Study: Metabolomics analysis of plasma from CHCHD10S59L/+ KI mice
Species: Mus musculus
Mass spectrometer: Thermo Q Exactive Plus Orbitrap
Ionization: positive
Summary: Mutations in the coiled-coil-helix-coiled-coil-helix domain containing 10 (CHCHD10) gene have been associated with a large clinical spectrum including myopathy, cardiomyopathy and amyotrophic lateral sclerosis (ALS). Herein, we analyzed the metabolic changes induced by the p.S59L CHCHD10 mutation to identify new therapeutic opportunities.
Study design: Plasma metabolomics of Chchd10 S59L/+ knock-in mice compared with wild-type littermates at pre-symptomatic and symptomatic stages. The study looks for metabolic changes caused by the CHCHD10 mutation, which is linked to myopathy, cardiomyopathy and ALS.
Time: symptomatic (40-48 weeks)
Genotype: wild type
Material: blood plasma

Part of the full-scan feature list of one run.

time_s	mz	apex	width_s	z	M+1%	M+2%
772	328.153	3.3e5	4	1	15	-
773	449.268	5.4e5	9	-	-	-
775	244.166	5.1e5	5	1	11	-
775	448.766	1.1e6	9	-	-	-
775	384.179	6.5e5	5	-	-	-
777	112.076	5.8e5	50	-	-	-
779	496.341	3.8e5	2	-	-	-
781	288.156	4.9e5	4	1	14	-
781	102.092	3.6e5	40	1	7	-
782	447.758	2.4e5	10	2	55	-
783	120.102	3.2e5	2	-	-	-
783	157.170	1.2e6	4	1	10	-
783	70.066	3.8e5	26	-	-	-
784	120.102	3.3e5	10	-	-	-
788	112.076	5.5e5	3	-	-	-
788	496.341	2.5e5	1	-	-	-
788	112.087	2.1e6	5	1	6	-
788	95.061	7.1e5	6	1	8	-
789	74.061	5.0e5	15	-	-	-
790	434.750	1.6e6	9	2	49	-
792	382.164	6.9e5	5	1	16	-
792	400.211	7.4e5	4	1	19	-
792	244.166	4.8e5	5	-	-	-
793	130.050	3.6e5	8	1	7	-
793	420.753	3.3e5	3	2	53	-
794	355.012	2.6e5	13	-	-	-
794	70.066	3.5e5	13	-	-	-
795	100.076	3.5e5	129	1	7	-
795	113.108	3.1e5	7	-	-	-
795	230.151	2.8e5	5	1	11	-
796	104.108	1.4e6	1	-	-	-
796	162.113	1.1e6	1	-	-	-
796	496.341	6.8e5	1	1	32	-
796	303.885	6.3e5	1	-	-	-
796	144.102	5.0e5	1	-	-	-
796	81.046	3.9e5	1	-	-	-
796	186.957	3.5e5	1	-	-	-
796	520.341	3.5e5	1	-	-	-
796	132.077	3.4e5	1	-	-	-
796	494.813	2.9e5	1	-	-	-
796	128.951	2.7e5	1	-	-	-
797	60.045	4.7e5	80	-	-	-
797	112.076	5.5e5	21	-	-	-
798	496.341	3.1e5	1	1	24	-
799	104.071	2.7e5	8	-	-	-
800	114.092	5.4e5	69	-	-	-
800	74.061	5.1e5	7	-	-	-
803	496.341	2.6e5	1	-	-	-
803	130.159	2.7e5	265	-	-	-
804	111.075	4.5e5	4	-	-	-
805	413.745	3.5e5	4	2	53	-
805	157.074	2.5e5	11	-	-	-
805	70.066	3.1e5	2	-	-	-
806	60.045	4.2e5	10	-	-	-
806	74.061	5.1e5	55	-	-	-
806	370.164	3.2e5	6	1	20	-
809	354.013	3.6e5	6	-	-	-
809	144.983	3.2e5	10	-	-	-
810	496.341	3.1e5	1	-	-	-
810	114.067	4.1e5	42	-	-	-
811	149.024	3.2e5	120	-	-	-
811	104.071	2.8e5	46	-	-	-
812	70.066	5.3e5	6	-	-	-
812	112.076	4.9e5	3	-	-	-
812	120.102	3.6e5	34	-	-	-
812	265.192	3.7e5	4	1	14	-
812	136.112	3.2e5	178	-	-	-
812	368.148	6.9e5	5	1	18	-
813	372.143	6.0e5	5	-	-	-
813	151.097	2.6e5	276	-	-	-
813	162.113	2.0e6	1	1	8	-
813	223.989	1.2e6	1	-	-	-
813	494.813	1.2e6	1	-	-	-
813	144.102	1.0e6	1	1	5	-
813	186.957	9.0e5	1	-	-	-
813	184.986	7.5e5	1	-	-	-
813	471.797	7.3e5	1	-	-	-
813	81.045	7.0e5	1	-	-	-
813	132.077	6.1e5	1	-	-	-
813	158.962	5.9e5	1	-	-	-
813	139.988	5.7e5	1	-	-	-
813	169.978	5.1e5	1	-	-	-
813	114.067	5.0e5	6	-	-	-
813	128.951	5.0e5	2	-	-	-
813	470.813	5.0e5	1	-	-	-
813	170.118	4.8e5	1	-	-	-
813	181.989	4.6e5	1	-	-	-
813	200.973	4.6e5	1	-	-	-
813	453.786	4.6e5	1	-	-	-
813	204.124	4.6e5	1	-	-	-
813	490.819	4.5e5	1	-	-	-
813	158.118	4.2e5	2	-	-	-
813	512.823	4.1e5	1	-	-	-
813	97.040	4.0e5	2	-	-	-
813	69.046	3.9e5	8	-	-	-
813	325.249	3.8e5	1	1	17	-
813	99.056	3.8e5	1	-	-	-
813	299.890	3.8e5	1	-	-	-
813	138.055	3.7e5	1	-	-	-
813	113.964	3.6e5	2	-	-	-
